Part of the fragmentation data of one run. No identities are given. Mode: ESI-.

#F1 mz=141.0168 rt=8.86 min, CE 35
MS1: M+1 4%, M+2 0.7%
strong (>30%): 59.014
weak (<5%): 78.918

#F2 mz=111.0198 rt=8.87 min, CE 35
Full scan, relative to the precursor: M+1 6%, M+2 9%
strong (>30%): 64.061 68.960 73.951 111.020

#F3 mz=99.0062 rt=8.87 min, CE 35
strong (>30%): 59.013 60.993
medium (5-30%): 54.078 83.995 85.892

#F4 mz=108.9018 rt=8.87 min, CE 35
strong (>30%): 57.914 60.851 68.898 74.207 88.179 97.551 99.112

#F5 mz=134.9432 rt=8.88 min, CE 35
strong (>30%): 58.987 59.013 68.950
medium (5-30%): 55.993 68.974 112.061

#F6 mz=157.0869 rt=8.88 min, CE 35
strong (>30%): 59.014

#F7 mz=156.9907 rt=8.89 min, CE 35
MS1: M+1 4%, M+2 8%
strong (>30%): 59.014

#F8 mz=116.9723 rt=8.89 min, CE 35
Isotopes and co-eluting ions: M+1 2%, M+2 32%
strong (>30%): 59.013 73.029 75.008 78.878 99.925

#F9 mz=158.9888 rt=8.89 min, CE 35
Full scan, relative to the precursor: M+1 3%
strong (>30%): 59.013
medium (5-30%): 61.018
weak (<5%): 60.017 60.993 71.966

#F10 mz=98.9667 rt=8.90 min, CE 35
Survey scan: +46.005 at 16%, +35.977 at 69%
strong (>30%): 59.013 60.993
medium (5-30%): 50.941 57.050

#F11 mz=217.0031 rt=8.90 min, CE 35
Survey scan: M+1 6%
strong (>30%): 59.013 173.544
medium (5-30%): 54.300 54.729 58.500 65.814 66.533 85.610 90.156 118.713 120.802 158.531 174.992 180.768 213.085

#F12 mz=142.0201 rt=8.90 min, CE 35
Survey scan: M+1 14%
strong (>30%): 59.013
medium (5-30%): 60.017
weak (<5%): 50.007 52.903

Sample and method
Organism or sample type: Vibrio cholerae
MS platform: Thermo Fusion Orbitrap
Study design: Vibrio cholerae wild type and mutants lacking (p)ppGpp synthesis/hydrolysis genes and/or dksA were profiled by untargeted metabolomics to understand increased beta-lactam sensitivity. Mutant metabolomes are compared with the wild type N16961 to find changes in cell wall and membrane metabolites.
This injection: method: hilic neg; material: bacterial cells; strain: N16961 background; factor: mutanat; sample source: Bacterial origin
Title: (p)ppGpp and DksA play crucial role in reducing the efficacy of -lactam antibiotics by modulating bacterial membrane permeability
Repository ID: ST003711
